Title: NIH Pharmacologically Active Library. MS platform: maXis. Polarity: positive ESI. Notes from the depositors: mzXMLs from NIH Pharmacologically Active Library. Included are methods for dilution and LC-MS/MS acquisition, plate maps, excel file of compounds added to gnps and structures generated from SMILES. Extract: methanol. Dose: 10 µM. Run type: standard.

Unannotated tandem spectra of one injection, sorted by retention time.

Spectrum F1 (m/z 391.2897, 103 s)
| m/z | rel. int. |
|---|---|
| 92.085 | 11 |
| 105.032 | 17 |
| 149.023 | 100 |
| 150.029 | 48 |
| 204.846 | 24 |
| 348.183 | 18 |
| 363.177 | 16 |
| 389.256 | 29 |

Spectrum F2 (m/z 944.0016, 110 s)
| m/z | rel. int. |
|---|---|
| 217.037 | 20 |
| 250.983 | 14 |
| 425.006 | 14 |
| 426.472 | 24 |
| 489.775 | 19 |
| 552.688 | 15 |
| 588.844 | 17 |
| 657.976 | 17 |
| 801.750 | 14 |
| 943.988 | 100 |

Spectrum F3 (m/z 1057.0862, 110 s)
| m/z | rel. int. |
|---|---|
| 135.968 | 18 |
| 136.074 | 100 |
| 409.179 | 15 |
| 643.011 | 15 |
| 699.751 | 16 |
| 737.690 | 16 |
| 774.197 | 16 |
| 778.628 | 15 |
| 944.012 | 38 |
| 945.040 | 16 |

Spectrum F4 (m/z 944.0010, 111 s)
| m/z | rel. int. |
|---|---|
| 179.110 | 76 |
| 332.872 | 72 |
| 342.926 | 98 |
| 357.251 | 66 |
| 586.297 | 72 |
| 612.727 | 100 |
| 616.902 | 76 |
| 619.927 | 82 |
| 771.630 | 70 |
| 871.994 | 68 |

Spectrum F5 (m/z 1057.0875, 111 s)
| m/z | rel. int. |
|---|---|
| 136.076 | 100 |
| 137.075 | 26 |
| 529.976 | 23 |
| 664.752 | 23 |
| 811.682 | 22 |
| 943.463 | 23 |
| 943.975 | 87 |
| 945.003 | 49 |
| 977.958 | 25 |
| 995.940 | 26 |

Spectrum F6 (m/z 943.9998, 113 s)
| m/z | rel. int. |
|---|---|
| 163.034 | 23 |
| 324.882 | 21 |
| 328.894 | 14 |
| 498.495 | 16 |
| 552.749 | 16 |
| 606.776 | 13 |
| 610.075 | 13 |
| 796.636 | 16 |
| 928.866 | 13 |
| 943.987 | 100 |

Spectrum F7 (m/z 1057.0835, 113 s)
| m/z | rel. int. |
|---|---|
| 136.075 | 30 |
| 736.658 | 25 |
| 872.594 | 24 |
| 892.608 | 22 |
| 922.049 | 24 |
| 944.007 | 100 |
| 944.977 | 37 |
| 946.981 | 26 |
| 995.927 | 25 |
| 1040.154 | 20 |

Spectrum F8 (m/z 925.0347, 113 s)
| m/z | rel. int. |
|---|---|
| 321.939 | 5 |
| 433.937 | 3 |
| 677.974 | 8 |
| 789.990 | 11 |
| 922.009 | 100 |
| 923.012 | 31 |

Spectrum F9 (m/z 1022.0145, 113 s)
| m/z | rel. int. |
|---|---|
| 132.935 | 43 |
| 514.824 | 26 |
| 521.111 | 31 |
| 527.770 | 36 |
| 678.000 | 27 |
| 733.194 | 24 |
| 807.706 | 27 |
| 845.950 | 25 |
| 944.007 | 100 |
| 944.973 | 24 |

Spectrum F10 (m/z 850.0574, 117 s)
| m/z | rel. int. |
|---|---|
| 267.999 | 18 |
| 286.009 | 23 |
| 522.020 | 18 |
| 551.084 | 17 |
| 563.970 | 19 |
| 675.955 | 20 |
| 676.980 | 50 |
| 781.190 | 19 |
| 807.989 | 100 |
| 808.990 | 21 |

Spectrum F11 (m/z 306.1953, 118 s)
| m/z | rel. int. |
|---|---|
| 86.096 | 14 |
| 104.108 | 32 |
| 108.133 | 14 |
| 113.064 | 15 |
| 123.048 | 17 |
| 125.064 | 17 |
| 145.052 | 16 |
| 204.132 | 15 |
| 248.150 | 100 |
| 306.192 | 17 |

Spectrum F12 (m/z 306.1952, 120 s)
| m/z | rel. int. |
|---|---|
| 97.063 | 29 |
| 104.108 | 46 |
| 125.063 | 22 |
| 127.036 | 24 |
| 185.074 | 19 |
| 217.953 | 24 |
| 237.881 | 21 |
| 246.923 | 20 |
| 248.150 | 100 |
| 249.156 | 52 |

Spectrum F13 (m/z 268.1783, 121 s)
| m/z | rel. int. |
|---|---|
| 50.950 | 19 |
| 70.971 | 20 |
| 135.044 | 40 |
| 136.050 | 34 |
| 137.054 | 20 |
| 148.044 | 19 |
| 149.017 | 18 |
| 165.048 | 21 |
| 166.064 | 100 |
| 181.085 | 36 |

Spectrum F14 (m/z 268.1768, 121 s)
| m/z | rel. int. |
|---|---|
| 77.033 | 17 |
| 100.950 | 19 |
| 108.058 | 18 |
| 135.040 | 28 |
| 136.042 | 17 |
| 151.042 | 17 |
| 165.060 | 28 |
| 166.064 | 100 |
| 167.064 | 42 |
| 181.086 | 44 |

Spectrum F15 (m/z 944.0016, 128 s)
| m/z | rel. int. |
|---|---|
| 321.964 | 61 |
| 397.973 | 80 |
| 404.483 | 67 |
| 491.892 | 57 |
| 509.914 | 80 |
| 515.877 | 59 |
| 606.771 | 66 |
| 768.675 | 84 |
| 789.601 | 56 |
| 789.984 | 100 |

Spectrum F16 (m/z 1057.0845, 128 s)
| m/z | rel. int. |
|---|---|
| 120.005 | 26 |
| 136.072 | 100 |
| 140.055 | 23 |
| 414.256 | 26 |
| 627.980 | 21 |
| 835.471 | 23 |
| 880.525 | 21 |
| 944.003 | 56 |
| 944.100 | 22 |
| 944.984 | 60 |

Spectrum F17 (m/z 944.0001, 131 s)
| m/z | rel. int. |
|---|---|
| 384.810 | 74 |
| 413.268 | 91 |
| 514.219 | 86 |
| 616.917 | 74 |
| 617.342 | 100 |
| 633.218 | 93 |
| 657.603 | 88 |
| 812.663 | 70 |
| 849.102 | 88 |
| 922.042 | 67 |

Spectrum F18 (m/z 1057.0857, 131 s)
| m/z | rel. int. |
|---|---|
| 85.961 | 14 |
| 136.074 | 30 |
| 137.076 | 22 |
| 597.847 | 16 |
| 944.000 | 100 |
| 945.008 | 18 |
| 995.942 | 19 |
| 1017.987 | 14 |
| 1039.980 | 12 |
| 1041.361 | 13 |

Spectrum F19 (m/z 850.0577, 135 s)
| m/z | rel. int. |
|---|---|
| 135.004 | 21 |
| 149.043 | 19 |
| 255.951 | 24 |
| 348.971 | 36 |
| 406.037 | 20 |
| 472.964 | 21 |
| 693.993 | 29 |
| 808.008 | 100 |
| 808.074 | 22 |
| 809.005 | 25 |

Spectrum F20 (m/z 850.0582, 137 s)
| m/z | rel. int. |
|---|---|
| 248.113 | 23 |
| 258.953 | 22 |
| 313.271 | 25 |
| 322.929 | 22 |
| 355.267 | 27 |
| 370.109 | 29 |
| 475.847 | 23 |
| 675.982 | 23 |
| 807.997 | 100 |
| 808.988 | 22 |

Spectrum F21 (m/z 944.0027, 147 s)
| m/z | rel. int. |
|---|---|
| 133.984 | 35 |
| 153.987 | 20 |
| 386.467 | 24 |
| 434.529 | 27 |
| 507.507 | 22 |
| 646.731 | 22 |
| 756.933 | 31 |
| 782.587 | 30 |
| 933.962 | 24 |
| 944.000 | 100 |

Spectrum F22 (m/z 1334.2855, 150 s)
| m/z | rel. int. |
|---|---|
| 189.027 | 14 |
| 301.146 | 30 |
| 301.168 | 17 |
| 302.927 | 12 |
| 400.175 | 16 |
| 413.215 | 13 |
| 413.265 | 100 |
| 414.142 | 14 |
| 415.280 | 15 |
| 750.987 | 13 |

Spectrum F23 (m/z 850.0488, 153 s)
| m/z | rel. int. |
|---|---|
| 101.993 | 15 |
| 158.881 | 13 |
| 411.925 | 13 |
| 431.944 | 16 |
| 461.016 | 15 |
| 543.980 | 14 |
| 675.949 | 15 |
| 675.983 | 18 |
| 790.960 | 12 |
| 807.998 | 100 |

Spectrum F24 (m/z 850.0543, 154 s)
| m/z | rel. int. |
|---|---|
| 204.012 | 22 |
| 228.915 | 20 |
| 288.935 | 20 |
| 437.846 | 21 |
| 460.969 | 23 |
| 563.956 | 19 |
| 572.019 | 19 |
| 675.988 | 23 |
| 808.004 | 100 |
| 809.015 | 41 |

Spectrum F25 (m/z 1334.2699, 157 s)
| m/z | rel. int. |
|---|---|
| 107.969 | 22 |
| 301.149 | 22 |
| 302.127 | 30 |
| 413.268 | 100 |
| 680.713 | 27 |
| 697.752 | 21 |
| 698.883 | 23 |
| 798.485 | 23 |
| 824.159 | 20 |
| 1288.006 | 19 |

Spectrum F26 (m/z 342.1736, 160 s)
| m/z | rel. int. |
|---|---|
| 155.053 | 43 |
| 171.083 | 57 |
| 183.090 | 41 |
| 203.098 | 53 |
| 228.098 | 61 |
| 254.119 | 57 |
| 273.107 | 50 |
| 300.125 | 100 |
| 301.129 | 71 |
| 302.134 | 48 |

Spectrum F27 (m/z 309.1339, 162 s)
| m/z | rel. int. |
|---|---|
| 101.955 | 15 |
| 118.087 | 16 |
| 130.983 | 14 |
| 136.062 | 100 |
| 137.063 | 13 |
| 156.885 | 17 |
| 158.066 | 13 |
| 254.921 | 13 |
| 260.959 | 13 |
| 281.851 | 13 |

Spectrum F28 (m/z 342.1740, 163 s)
| m/z | rel. int. |
|---|---|
| 140.073 | 30 |
| 164.072 | 29 |
| 173.060 | 36 |
| 198.067 | 29 |
| 215.069 | 27 |
| 216.105 | 51 |
| 243.098 | 54 |
| 282.112 | 60 |
| 300.124 | 100 |
| 301.130 | 68 |

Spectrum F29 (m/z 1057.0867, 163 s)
| m/z | rel. int. |
|---|---|
| 68.082 | 28 |
| 119.852 | 24 |
| 618.549 | 27 |
| 769.591 | 20 |
| 809.716 | 21 |
| 810.962 | 31 |
| 824.010 | 20 |
| 844.770 | 27 |
| 858.686 | 21 |
| 943.989 | 100 |

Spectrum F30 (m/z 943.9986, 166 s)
| m/z | rel. int. |
|---|---|
| 235.056 | 40 |
| 442.480 | 40 |
| 448.758 | 40 |
| 451.858 | 31 |
| 464.918 | 29 |
| 489.480 | 30 |
| 704.947 | 28 |
| 714.677 | 29 |
| 902.004 | 37 |
| 943.992 | 100 |

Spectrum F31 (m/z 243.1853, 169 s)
| m/z | rel. int. |
|---|---|
| 66.942 | 18 |
| 93.072 | 22 |
| 102.092 | 100 |
| 103.099 | 25 |
| 105.913 | 22 |
| 123.117 | 54 |
| 128.106 | 40 |
| 139.046 | 20 |
| 166.085 | 19 |
| 170.955 | 19 |

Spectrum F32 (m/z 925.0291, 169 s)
| m/z | rel. int. |
|---|---|
| 431.936 | 6 |
| 433.943 | 8 |
| 453.947 | 5 |
| 454.939 | 5 |
| 565.965 | 8 |
| 677.975 | 11 |
| 789.991 | 15 |
| 790.995 | 5 |
| 922.008 | 100 |
| 923.015 | 42 |

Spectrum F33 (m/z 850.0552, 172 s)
| m/z | rel. int. |
|---|---|
| 256.975 | 18 |
| 340.942 | 17 |
| 384.662 | 14 |
| 597.774 | 13 |
| 658.017 | 13 |
| 667.013 | 14 |
| 675.986 | 22 |
| 805.158 | 17 |
| 807.994 | 100 |
| 808.992 | 27 |

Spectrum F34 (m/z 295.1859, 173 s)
| m/z | rel. int. |
|---|---|
| 116.980 | 63 |
| 138.969 | 65 |
| 144.083 | 66 |
| 154.066 | 66 |
| 156.016 | 79 |
| 156.084 | 100 |
| 156.108 | 91 |
| 159.114 | 76 |
| 221.108 | 68 |
| 277.168 | 65 |

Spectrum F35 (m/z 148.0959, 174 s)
| m/z | rel. int. |
|---|---|
| 103.067 | 18 |
| 107.092 | 16 |
| 115.066 | 16 |
| 117.051 | 19 |
| 127.101 | 16 |
| 129.058 | 17 |
| 130.066 | 100 |
| 131.066 | 19 |
| 132.083 | 18 |
| 134.953 | 18 |

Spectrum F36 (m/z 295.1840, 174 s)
| m/z | rel. int. |
|---|---|
| 130.065 | 81 |
| 143.069 | 65 |
| 154.068 | 70 |
| 156.082 | 69 |
| 157.089 | 48 |
| 167.073 | 65 |
| 182.099 | 49 |
| 208.112 | 43 |
| 277.171 | 47 |
| 295.180 | 100 |

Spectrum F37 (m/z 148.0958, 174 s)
| m/z | rel. int. |
|---|---|
| 68.090 | 11 |
| 112.968 | 11 |
| 115.057 | 12 |
| 128.055 | 15 |
| 129.057 | 18 |
| 130.066 | 100 |
| 131.072 | 16 |
| 133.054 | 24 |
| 136.042 | 10 |
| 136.116 | 11 |

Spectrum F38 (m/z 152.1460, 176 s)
| m/z | rel. int. |
|---|---|
| 91.053 | 13 |
| 93.076 | 9 |
| 105.067 | 10 |
| 107.085 | 7 |
| 124.077 | 10 |
| 132.062 | 7 |
| 133.105 | 7 |
| 135.062 | 10 |
| 135.117 | 100 |
| 136.124 | 12 |

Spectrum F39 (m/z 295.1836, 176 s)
| m/z | rel. int. |
|---|---|
| 102.089 | 55 |
| 117.073 | 57 |
| 123.119 | 100 |
| 143.069 | 46 |
| 145.051 | 55 |
| 167.071 | 53 |
| 169.078 | 54 |
| 178.907 | 46 |
| 202.106 | 93 |
| 229.096 | 95 |

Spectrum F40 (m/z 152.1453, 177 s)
| m/z | rel. int. |
|---|---|
| 57.054 | 27 |
| 105.071 | 21 |
| 107.078 | 8 |
| 107.092 | 32 |
| 116.931 | 24 |
| 134.937 | 35 |
| 135.118 | 100 |
| 136.119 | 9 |

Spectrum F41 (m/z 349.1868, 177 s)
| m/z | rel. int. |
|---|---|
| 170.059 | 34 |
| 176.028 | 26 |
| 209.190 | 23 |
| 214.179 | 25 |
| 239.059 | 23 |
| 245.119 | 19 |
| 252.170 | 26 |
| 300.142 | 20 |
| 307.126 | 26 |
| 349.187 | 100 |

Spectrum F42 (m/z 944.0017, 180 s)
| m/z | rel. int. |
|---|---|
| 191.068 | 98 |
| 241.044 | 98 |
| 335.128 | 95 |
| 442.502 | 76 |
| 498.496 | 76 |
| 556.846 | 86 |
| 571.253 | 100 |
| 726.849 | 88 |
| 772.697 | 88 |
| 901.974 | 83 |

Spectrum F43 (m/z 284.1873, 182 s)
| m/z | rel. int. |
|---|---|
| 99.052 | 23 |
| 102.098 | 23 |
| 123.120 | 86 |
| 124.128 | 24 |
| 126.053 | 25 |
| 128.108 | 40 |
| 143.095 | 23 |
| 145.053 | 100 |
| 202.105 | 48 |
| 228.123 | 25 |

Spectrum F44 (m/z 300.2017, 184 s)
| m/z | rel. int. |
|---|---|
| 95.081 | 34 |
| 98.099 | 36 |
| 102.092 | 100 |
| 115.043 | 42 |
| 119.060 | 35 |
| 123.119 | 95 |
| 133.081 | 92 |
| 159.066 | 50 |
| 202.109 | 52 |
| 213.070 | 39 |

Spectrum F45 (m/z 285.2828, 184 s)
| m/z | rel. int. |
|---|---|
| 123.122 | 56 |
| 126.064 | 55 |
| 128.115 | 52 |
| 143.097 | 42 |
| 145.054 | 92 |
| 156.101 | 44 |
| 202.108 | 100 |
| 216.929 | 49 |
| 229.129 | 40 |
| 234.953 | 50 |

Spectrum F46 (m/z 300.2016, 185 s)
| m/z | rel. int. |
|---|---|
| 91.866 | 25 |
| 99.044 | 45 |
| 100.856 | 25 |
| 102.093 | 100 |
| 123.118 | 54 |
| 145.052 | 45 |
| 147.055 | 27 |
| 159.065 | 67 |
| 161.114 | 24 |
| 202.107 | 36 |

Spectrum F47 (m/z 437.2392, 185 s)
| m/z | rel. int. |
|---|---|
| 196.931 | 15 |
| 223.134 | 14 |
| 223.985 | 13 |
| 228.136 | 14 |
| 324.186 | 14 |
| 379.050 | 12 |
| 400.984 | 16 |
| 419.233 | 14 |
| 427.081 | 13 |
| 437.236 | 100 |

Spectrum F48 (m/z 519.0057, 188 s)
| m/z | rel. int. |
|---|---|
| 173.093 | 60 |
| 286.858 | 51 |
| 321.921 | 43 |
| 332.154 | 61 |
| 339.969 | 100 |
| 395.891 | 51 |
| 403.031 | 64 |
| 413.259 | 57 |
| 428.789 | 45 |
| 454.943 | 43 |

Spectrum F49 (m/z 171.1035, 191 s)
| m/z | rel. int. |
|---|---|
| 52.010 | 15 |
| 95.019 | 17 |
| 105.071 | 18 |
| 112.962 | 21 |
| 117.999 | 17 |
| 120.046 | 100 |
| 121.046 | 15 |
| 130.066 | 23 |
| 137.069 | 32 |
| 150.068 | 17 |

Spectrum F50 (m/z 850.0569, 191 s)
| m/z | rel. int. |
|---|---|
| 431.919 | 16 |
| 431.969 | 18 |
| 441.996 | 16 |
| 529.779 | 17 |
| 541.409 | 21 |
| 564.958 | 25 |
| 625.653 | 25 |
| 721.140 | 29 |
| 807.995 | 100 |
| 808.072 | 17 |

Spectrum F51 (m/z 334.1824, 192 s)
| m/z | rel. int. |
|---|---|
| 92.057 | 31 |
| 120.059 | 100 |
| 121.054 | 35 |
| 122.058 | 32 |
| 181.998 | 39 |
| 187.086 | 38 |
| 202.101 | 22 |
| 229.014 | 23 |
| 269.082 | 20 |
| 323.234 | 19 |

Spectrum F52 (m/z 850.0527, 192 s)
| m/z | rel. int. |
|---|---|
| 265.953 | 22 |
| 291.920 | 25 |
| 380.931 | 20 |
| 391.736 | 22 |
| 393.949 | 20 |
| 527.254 | 23 |
| 712.720 | 22 |
| 712.970 | 21 |
| 718.700 | 22 |
| 807.989 | 100 |

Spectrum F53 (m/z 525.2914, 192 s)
| m/z | rel. int. |
|---|---|
| 95.009 | 100 |
| 221.028 | 81 |
| 223.917 | 76 |
| 282.239 | 81 |
| 377.884 | 74 |
| 418.426 | 67 |
| 432.917 | 68 |
| 485.289 | 68 |
| 511.308 | 72 |
| 514.310 | 70 |

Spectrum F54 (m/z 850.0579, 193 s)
| m/z | rel. int. |
|---|---|
| 288.952 | 20 |
| 344.849 | 23 |
| 348.990 | 16 |
| 349.901 | 16 |
| 541.039 | 17 |
| 583.965 | 18 |
| 607.860 | 19 |
| 671.115 | 16 |
| 808.002 | 100 |
| 809.009 | 48 |

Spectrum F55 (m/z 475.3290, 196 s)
| m/z | rel. int. |
|---|---|
| 135.965 | 12 |
| 150.010 | 11 |
| 200.068 | 16 |
| 208.787 | 9 |
| 236.900 | 9 |
| 291.125 | 11 |
| 321.019 | 15 |
| 338.997 | 14 |
| 427.850 | 14 |
| 475.328 | 100 |

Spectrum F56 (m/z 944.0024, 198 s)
| m/z | rel. int. |
|---|---|
| 107.965 | 67 |
| 167.927 | 87 |
| 301.235 | 73 |
| 419.216 | 100 |
| 436.897 | 73 |
| 442.489 | 88 |
| 502.855 | 68 |
| 621.935 | 70 |
| 660.909 | 68 |
| 794.855 | 82 |

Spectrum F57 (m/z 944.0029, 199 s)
| m/z | rel. int. |
|---|---|
| 247.092 | 59 |
| 404.995 | 53 |
| 410.957 | 53 |
| 468.874 | 47 |
| 488.991 | 54 |
| 525.901 | 53 |
| 560.011 | 54 |
| 795.860 | 55 |
| 922.985 | 50 |
| 944.000 | 100 |

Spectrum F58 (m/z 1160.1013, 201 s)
| m/z | rel. int. |
|---|---|
| 61.086 | 26 |
| 136.893 | 35 |
| 175.782 | 26 |
| 235.099 | 35 |
| 239.027 | 31 |
| 239.086 | 100 |
| 240.096 | 36 |
| 242.073 | 28 |
| 745.728 | 28 |
| 913.829 | 30 |

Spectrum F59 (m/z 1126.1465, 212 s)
| m/z | rel. int. |
|---|---|
| 178.119 | 27 |
| 203.050 | 25 |
| 205.133 | 100 |
| 277.133 | 23 |
| 289.064 | 30 |
| 348.807 | 22 |
| 605.864 | 22 |
| 708.740 | 26 |
| 793.016 | 25 |
| 944.042 | 23 |

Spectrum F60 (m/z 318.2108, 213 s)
| m/z | rel. int. |
|---|---|
| 116.109 | 47 |
| 156.970 | 34 |
| 159.154 | 36 |
| 176.110 | 50 |
| 177.942 | 22 |
| 187.067 | 24 |
| 205.128 | 100 |
| 206.133 | 48 |
| 216.050 | 47 |
| 258.080 | 40 |
